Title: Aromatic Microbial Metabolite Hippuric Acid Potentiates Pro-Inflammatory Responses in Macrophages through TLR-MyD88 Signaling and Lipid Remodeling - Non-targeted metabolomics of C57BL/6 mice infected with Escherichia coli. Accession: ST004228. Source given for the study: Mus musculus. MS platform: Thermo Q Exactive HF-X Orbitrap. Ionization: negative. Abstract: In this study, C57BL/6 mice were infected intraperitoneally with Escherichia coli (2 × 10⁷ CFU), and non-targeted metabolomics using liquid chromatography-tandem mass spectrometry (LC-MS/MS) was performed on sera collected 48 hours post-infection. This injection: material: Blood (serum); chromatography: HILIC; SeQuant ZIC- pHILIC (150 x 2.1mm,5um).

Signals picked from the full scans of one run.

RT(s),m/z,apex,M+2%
436,98.969,3.2e5,-
436,439.876,2.2e5,-
436,338.895,2.0e5,-
436,363.972,1.9e5,-
436,192.051,1.7e5,-
436,170.101,1.5e5,-
436,234.924,1.1e5,-
437,198.954,1.6e6,-
437,254.939,5.3e5,-
437,79.957,1.0e5,-
439,122.085,2.2e6,-
439,234.931,4.7e5,-
439,158.062,2.0e5,-
439,302.928,1.9e5,-
439,110.899,1.9e5,-
439,518.850,1.3e5,-
440,93.034,4.1e6,-
440,94.925,3.0e6,-
440,174.947,3.9e5,-
440,96.976,3.0e5,-
440,379.909,2.1e5,-
440,136.863,1.3e5,-
441,92.928,4.2e6,-
441,72.943,2.0e6,-
441,197.958,3.8e5,-
441,78.959,2.9e5,-
441,96.961,2.4e5,-
441,168.033,1.7e5,-
441,250.050,1.1e5,-
441,154.881,1.1e5,-
441,144.870,9.5e4,-
442,134.894,3.3e6,-
442,174.956,1.3e6,-
442,132.946,4.0e5,-
442,380.905,3.6e5,-
442,174.899,1.6e5,-
443,70.946,2.4e6,-
443,108.902,2.5e5,-
443,81.970,1.4e5,-
444,280.132,3.1e5,-
444,98.959,1.7e5,-
444,442.869,1.1e5,-
445,96.977,3.1e5,-
445,197.973,1.3e5,-
446,120.070,1.3e6,-
446,156.046,1.9e5,-
448,138.019,3.7e6,-
448,193.979,1.7e5,-
448,409.986,1.4e5,-
449,70.946,3.0e6,-
449,72.943,2.5e6,-
449,174.957,1.4e6,-
449,142.973,2.8e5,-
449,82.972,1.5e5,-
449,144.970,1.2e5,-
450,157.123,3.4e6,-
450,74.940,4.9e5,-
450,80.975,3.9e5,-
450,140.976,3.0e5,-
450,100.971,2.8e5,-
450,87.973,2.3e5,-
450,195.976,2.0e5,-
450,89.970,2.0e5,-
450,199.954,1.6e5,-
450,125.946,1.2e5,-
450,123.949,1.2e5,-
450,96.692,1.0e5,-
450,97.248,9.4e4,-
451,157.123,3.7e6,-
452,129.092,2.0e6,-
452,134.866,1.6e5,-
452,130.889,1.6e5,-
452,146.867,1.1e5,-
452,139.016,1.0e5,-
453,164.839,1.5e6,-
453,112.985,1.5e6,-
453,135.895,4.0e5,-
453,166.837,3.6e5,-
453,164.838,3.4e5,-
453,168.832,2.4e5,-
453,197.808,2.3e5,-
453,152.884,1.9e5,-
453,131.957,1.9e5,-
453,195.811,1.5e5,-
453,137.892,1.3e5,-
454,286.912,5.0e6,-
454,121.029,4.2e6,-
454,232.925,2.8e6,-
454,288.909,2.3e6,-
454,162.842,1.6e6,-
454,136.891,1.4e6,-
454,132.954,1.2e6,-
454,89.024,1.2e6,-
454,211.931,9.6e5,-
454,287.912,7.7e5,41
454,165.837,7.0e5,-
454,163.840,6.9e5,-
454,212.928,5.6e5,-
454,166.835,4.4e5,-
454,268.901,3.9e5,-
454,273.101,3.1e5,-
454,189.077,2.8e5,-
454,173.082,2.6e5,-
454,167.834,2.5e5,-
454,244.119,2.2e5,-
454,132.900,1.9e5,-
454,234.921,1.8e5,-
454,199.805,1.2e5,-
455,134.895,4.4e6,-
455,194.906,2.2e6,-
455,154.037,5.2e5,-
455,242.103,4.8e5,-
455,364.889,4.1e5,58
455,166.051,2.8e5,-
455,290.906,1.6e5,-
455,270.898,1.4e5,-
455,80.917,1.2e5,-
455,229.072,1.0e5,-
457,170.997,1.3e6,-
457,135.971,2.5e5,-
457,184.061,1.9e5,-
457,254.882,1.5e5,-
457,394.857,1.3e5,-
457,252.884,1.3e5,-
458,143.108,5.3e6,-
458,157.123,4.9e6,-
458,112.985,1.3e6,-
458,140.072,2.9e5,-
458,224.013,2.0e5,-
458,208.941,1.5e5,-
459,194.906,2.7e6,-
459,171.139,1.7e6,-
460,84.009,1.7e6,-
460,167.837,1.8e5,-
460,197.022,1.5e5,-
460,138.982,1.0e5,-
461,121.029,4.4e6,-
461,89.024,1.1e6,-
463,143.108,5.3e6,-
463,172.958,3.6e6,-
463,116.928,1.0e6,-
463,152.120,7.9e5,-
463,207.128,2.6e5,-
463,170.833,1.7e5,-
463,169.834,1.4e5,-
463,88.004,1.1e5,-
464,87.045,4.0e6,-
464,231.155,3.4e6,1
464,129.092,2.9e6,-
464,73.029,2.7e6,-
464,84.009,1.8e6,-
464,171.139,1.8e6,-
464,101.024,1.0e6,-
464,336.216,2.0e5,-
464,271.186,1.5e5,-
464,158.983,1.2e5,-
464,290.068,1.2e5,-
466,167.142,2.2e5,-
466,168.836,1.1e5,-
467,205.131,8.9e5,-
467,96.977,6.9e5,-
468,172.958,3.9e6,-
468,171.139,1.8e6,-
468,76.970,1.1e6,-
468,165.019,4.8e5,-
468,141.017,1.2e5,-
469,194.906,2.8e6,-
469,209.934,1.4e6,-
470,360.256,2.8e5,-
471,147.030,2.9e5,-
471,250.050,1.3e5,-
472,95.976,3.2e5,-
474,171.139,1.7e6,-
474,75.009,1.1e6,-
474,154.947,8.2e5,-
475,93.035,5.3e6,-
475,84.009,1.8e6,-
475,189.090,6.5e5,-
475,269.941,1.4e5,-
475,402.174,1.2e5,-
476,115.076,5.1e6,-
476,401.182,1.2e6,59
476,212.076,7.8e5,-
476,137.987,2.7e5,-
476,379.138,1.3e5,-
476,172.070,1.3e5,-
477,157.123,4.9e6,-
477,364.059,2.8e6,7
477,363.056,1.7e5,-
477,252.068,1.2e5,-
478,173.957,8.6e5,-
478,96.977,7.3e5,-
478,442.037,3.0e5,-
478,424.026,1.4e5,-
479,95.980,1.3e6,-
479,344.018,1.2e5,-
479,125.900,1.1e5,-
480,143.108,4.9e6,-
480,129.092,2.6e6,-
480,170.052,2.3e5,-
480,216.088,1.4e5,-
480,362.058,9.5e4,-
481,172.953,9.7e4,-
483,363.023,9.6e4,-
484,101.061,5.2e6,-
484,121.029,4.1e6,-
484,208.935,2.2e6,-
484,76.970,1.3e6,-
484,123.902,2.8e5,-
484,94.989,1.1e5,-
485,93.035,5.1e6,-
485,86.975,1.1e5,-
486,239.140,4.2e5,-
487,194.906,4.3e6,-
487,170.997,1.1e6,-
487,167.058,5.0e5,-
487,234.914,2.9e5,-
487,170.082,1.1e5,-
488,93.035,5.3e6,-
488,87.045,3.7e6,-
488,171.139,1.7e6,-
488,95.980,1.4e6,-
488,112.985,9.8e5,-
488,93.001,8.4e5,-
488,215.056,1.9e5,-
488,366.035,1.9e5,-
488,330.902,1.8e5,-
488,529.976,1.0e5,-
489,115.076,5.2e6,-
489,143.108,5.0e6,-
489,157.123,4.9e6,-
489,232.925,3.0e6,-
489,89.024,1.2e6,-
489,311.169,4.2e5,-
489,168.050,3.7e5,-
489,206.047,2.5e5,-
489,443.028,1.8e5,-
489,297.153,1.7e5,-
490,235.954,2.4e5,-
490,174.077,1.4e5,-
492,96.977,8.2e5,-
492,172.954,9.8e4,-
493,476.839,2.4e5,-
493,172.961,2.3e5,-
494,101.061,5.1e6,-
494,75.009,9.6e5,-
494,335.902,5.4e5,-
494,411.090,5.1e5,-
494,325.184,4.5e5,-
494,416.873,1.8e5,-
494,470.009,1.7e5,-
494,377.142,1.7e5,-
494,250.037,1.6e5,-
495,157.123,4.7e6,-
495,194.906,4.1e6,-
495,112.986,9.8e5,-
495,355.098,1.2e5,-
496,93.035,5.2e6,-
496,115.076,5.2e6,-
496,143.108,5.0e6,-
496,116.928,2.0e6,-
496,96.977,8.8e5,-
496,252.924,4.8e5,-
496,475.842,4.2e5,-
496,397.865,3.8e5,-
496,412.825,1.8e5,29
496,552.821,1.6e5,-
496,172.953,1.1e5,-
497,101.061,5.0e6,-
497,157.123,5.0e6,-
497,173.957,1.5e6,-
497,170.997,1.1e6,-
497,414.876,9.3e5,-
497,312.891,1.8e5,-
497,94.990,1.4e5,-
500,310.902,1.5e6,-
500,89.024,1.0e6,-
500,398.862,2.1e5,-
500,288.058,1.1e5,-
500,308.057,9.8e4,-
501,154.947,2.2e6,-
501,76.970,1.4e6,-
501,474.843,1.1e6,-
501,174.955,7.4e5,-
501,370.869,6.9e5,21
501,174.947,4.6e5,-
501,473.846,3.4e5,-
501,395.869,3.1e5,-
501,413.879,2.9e5,-
501,415.875,2.7e5,-
501,311.902,2.7e5,-
501,293.891,2.7e5,-
501,406.902,2.5e5,-
501,343.063,2.2e5,-
501,155.947,2.2e5,-
501,534.810,2.2e5,-
501,430.835,2.2e5,24
501,312.899,2.1e5,-
501,250.945,2.0e5,-
501,294.888,1.5e5,-
501,187.061,1.4e5,-
501,492.853,1.2e5,-
502,292.892,1.3e6,-
502,484.880,9.7e4,-
502,312.172,9.6e4,-
503,276.021,2.1e5,-
504,76.970,1.2e6,-
504,221.010,7.9e5,-
504,394.975,1.3e5,-
505,73.029,2.4e6,-
505,307.993,1.5e5,-
505,330.853,1.5e5,-
506,89.024,9.6e5,-
507,194.906,4.7e6,-
507,115.076,4.7e6,-
507,233.924,4.2e5,-
507,338.895,2.8e5,-
507,174.899,2.1e5,-
507,172.901,2.0e5,-
507,328.855,1.8e5,-
507,250.878,1.7e5,-
507,237.091,1.3e5,-
507,348.864,9.5e4,-
509,174.962,2.0e5,-
509,252.876,1.3e5,-
510,171.139,1.6e6,-
511,115.076,4.9e6,-
511,123.061,4.6e6,-
511,299.054,1.6e6,-
511,173.045,1.8e5,-
512,76.970,1.3e6,-
512,89.024,1.0e6,-
512,265.148,4.2e5,-
512,294.037,1.5e5,-
512,199.038,1.5e5,-
512,206.929,1.2e5,-
513,489.067,1.0e5,-
514,143.108,4.9e6,-
514,208.935,1.6e6,-
515,101.061,5.2e6,-
515,75.009,8.6e5,-
515,299.023,2.8e5,-
515,122.058,2.4e5,-
515,296.023,1.2e5,-
517,93.035,5.1e6,-
517,96.977,8.3e5,-
517,334.149,1.7e5,-
517,77.029,1.4e5,-
517,356.994,1.1e5,-
518,297.027,4.1e6,-
518,171.139,1.6e6,-
518,375.004,7.1e5,11
518,269.112,4.3e5,-
518,298.026,3.7e5,-
518,305.012,1.7e5,-
518,319.008,1.3e5,-
519,312.105,1.3e5,-
520,163.054,1.5e5,-
521,135.945,1.9e5,-
523,138.020,5.3e6,-
523,121.029,4.1e6,-
523,232.925,3.0e6,-
523,73.029,2.5e6,-
523,154.947,2.2e6,-
523,173.957,1.5e6,-
523,89.024,1.0e6,-
523,194.940,4.6e5,-
523,172.962,9.6e4,-
524,143.108,4.6e6,-
524,123.061,2.7e6,-
524,84.009,2.1e6,-
524,252.934,2.0e5,-
524,279.233,1.7e5,-
524,172.953,1.1e5,-
526,76.970,1.3e6,-
526,95.980,1.3e6,-
526,196.939,1.7e5,-
526,118.927,1.3e5,-
527,116.929,4.2e6,-
527,158.952,1.5e6,-
527,96.977,8.2e5,-
527,92.047,7.3e5,-
527,103.999,6.1e5,-
528,115.076,4.8e6,-
528,436.858,1.7e5,-
529,93.035,4.9e6,-
529,101.061,4.7e6,-
529,157.123,4.6e6,-
530,396.865,1.2e6,-
530,92.047,9.8e5,-
530,266.013,4.4e5,-
530,234.924,3.0e5,-
530,134.973,2.8e5,-
531,196.938,1.7e5,-
534,116.928,4.4e6,-
534,336.898,2.2e6,-
534,352.858,1.6e5,-
534,143.915,1.4e5,-
534,341.109,1.1e5,-
535,195.906,1.8e6,-
